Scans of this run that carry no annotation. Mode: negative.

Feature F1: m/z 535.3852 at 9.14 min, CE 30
#Peak m/z	Height
223.5187	1000

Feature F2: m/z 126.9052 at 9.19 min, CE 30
#Peak m/z	Height
126.9041	1000

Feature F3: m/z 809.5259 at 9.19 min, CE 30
#Peak m/z	Height
379.2851	865
809.5194	1000

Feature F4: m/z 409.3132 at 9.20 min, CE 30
#Peak m/z	Height
335.2374	81
409.3123	1000

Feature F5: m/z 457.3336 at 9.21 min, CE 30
#Peak m/z	Height
117.0346	826
331.2677	178
385.3123	513
457.3345	1000

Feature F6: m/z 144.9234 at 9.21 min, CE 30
#Peak m/z	Height
100.9323	1000

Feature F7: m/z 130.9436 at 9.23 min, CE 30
#Peak m/z	Height
100.9345	1000

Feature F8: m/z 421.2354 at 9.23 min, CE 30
#Peak m/z	Height
185.0211	1000

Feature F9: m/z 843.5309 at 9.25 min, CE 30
#Peak m/z	Height
843.5306	1000

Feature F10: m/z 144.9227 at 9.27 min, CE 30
#Peak m/z	Height
100.9337	1000

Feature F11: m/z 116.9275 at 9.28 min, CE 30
#Peak m/z	Height
100.9264	1000

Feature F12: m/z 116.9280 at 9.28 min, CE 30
#Peak m/z	Height
100.9251	1000

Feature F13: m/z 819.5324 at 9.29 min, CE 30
#Peak m/z	Height
819.5331	1000

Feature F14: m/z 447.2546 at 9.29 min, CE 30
#Peak m/z	Height
279.2337	1000

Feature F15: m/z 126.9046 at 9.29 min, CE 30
#Peak m/z	Height
126.9046	1000

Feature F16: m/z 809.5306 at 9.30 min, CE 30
#Peak m/z	Height
379.2887	1000

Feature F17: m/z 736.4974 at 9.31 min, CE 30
#Peak m/z	Height
277.2161	619
279.2328	1000
736.4989	692

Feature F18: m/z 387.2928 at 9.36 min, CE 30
#Peak m/z	Height
145.0285	1000
387.2907	868

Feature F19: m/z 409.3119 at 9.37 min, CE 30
#Peak m/z	Height
335.2368	74
409.3120	1000

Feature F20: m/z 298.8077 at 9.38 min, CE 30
#Peak m/z	Height
126.9059	1000

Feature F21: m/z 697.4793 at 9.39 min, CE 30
#Peak m/z	Height
522.8920	1000

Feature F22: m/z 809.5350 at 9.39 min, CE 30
#Peak m/z	Height
279.2339	353
379.2870	1000
682.9039	368

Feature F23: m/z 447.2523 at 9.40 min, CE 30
#Peak m/z	Height
279.2332	1000

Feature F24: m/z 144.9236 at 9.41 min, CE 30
#Peak m/z	Height
100.9335	1000

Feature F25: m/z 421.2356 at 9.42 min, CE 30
#Peak m/z	Height
185.0225	1000

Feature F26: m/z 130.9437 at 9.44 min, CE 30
#Peak m/z	Height
100.9332	1000

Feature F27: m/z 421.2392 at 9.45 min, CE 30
#Peak m/z	Height
185.0240	1000
189.9452	561

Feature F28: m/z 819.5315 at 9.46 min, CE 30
#Peak m/z	Height
819.5278	1000

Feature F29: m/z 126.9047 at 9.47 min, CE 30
#Peak m/z	Height
107.2978	328
126.9059	1000

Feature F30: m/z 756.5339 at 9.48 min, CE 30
#Peak m/z	Height
530.4587	314
710.5256	1000

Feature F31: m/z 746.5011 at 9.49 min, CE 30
#Peak m/z	Height
710.5276	1000

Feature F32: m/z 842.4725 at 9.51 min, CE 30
#Peak m/z	Height
100.9328	824
130.9444	1000
742.2666	130

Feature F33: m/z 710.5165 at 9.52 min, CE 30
#Peak m/z	Height
279.2328	777
280.2368	1000

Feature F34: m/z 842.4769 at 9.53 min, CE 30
#Peak m/z	Height
100.9332	951
130.9433	1000

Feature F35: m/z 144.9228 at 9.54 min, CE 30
#Peak m/z	Height
100.9331	1000

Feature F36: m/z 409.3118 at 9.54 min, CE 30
#Peak m/z	Height
335.2378	63
409.3119	1000

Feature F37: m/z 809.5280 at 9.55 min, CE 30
#Peak m/z	Height
379.2854	1000
809.5194	550

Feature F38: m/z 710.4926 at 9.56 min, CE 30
#Peak m/z	Height
277.2168	188
279.2338	656
280.2351	1000
300.8428	123

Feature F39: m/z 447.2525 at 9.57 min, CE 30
#Peak m/z	Height
279.2333	1000

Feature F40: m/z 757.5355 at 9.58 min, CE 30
#Peak m/z	Height
531.4640	181
711.5244	1000

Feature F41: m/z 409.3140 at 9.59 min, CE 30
#Peak m/z	Height
335.2430	86
409.3123	1000

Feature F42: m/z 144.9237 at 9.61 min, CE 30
#Peak m/z	Height
100.9330	1000

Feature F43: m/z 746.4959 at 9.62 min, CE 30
#Peak m/z	Height
710.5267	1000

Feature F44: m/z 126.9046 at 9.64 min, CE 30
#Peak m/z	Height
106.9396	162
126.9043	1000

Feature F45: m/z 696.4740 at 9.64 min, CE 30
#Peak m/z	Height
152.9975	425
279.2355	579
280.2360	1000

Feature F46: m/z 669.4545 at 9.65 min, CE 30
#Peak m/z	Height
255.2333	1000
277.2228	429
391.2219	287

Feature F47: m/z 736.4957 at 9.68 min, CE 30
#Peak m/z	Height
277.2170	557
279.2328	1000
736.5014	765

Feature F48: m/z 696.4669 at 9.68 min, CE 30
#Peak m/z	Height
152.9953	359
279.2336	572
280.2361	1000
415.2300	344

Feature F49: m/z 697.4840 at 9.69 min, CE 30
#Peak m/z	Height
261.1378	1000

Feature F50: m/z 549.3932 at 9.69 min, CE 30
#Peak m/z	Height
517.3566	1000

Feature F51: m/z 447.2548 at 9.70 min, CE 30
#Peak m/z	Height
279.2334	1000

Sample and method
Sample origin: Ipomoea batatas
Mass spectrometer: Shimadzu LCMS-9030
Study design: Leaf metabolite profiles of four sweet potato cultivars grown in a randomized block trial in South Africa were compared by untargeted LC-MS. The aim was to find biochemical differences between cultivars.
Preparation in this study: Leaves ground in liquid nitrogen, extracted with 80% ice-cold methanol, sonicated, centrifuged, filtered (0.22 µm). Reversed-phase C18 UHPLC, Shimadzu LCMS-9030 qTOF, negative mode.
Material: leaves
Strain: Atacama
Method: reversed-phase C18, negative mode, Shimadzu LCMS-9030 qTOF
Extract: 80% methanol
Data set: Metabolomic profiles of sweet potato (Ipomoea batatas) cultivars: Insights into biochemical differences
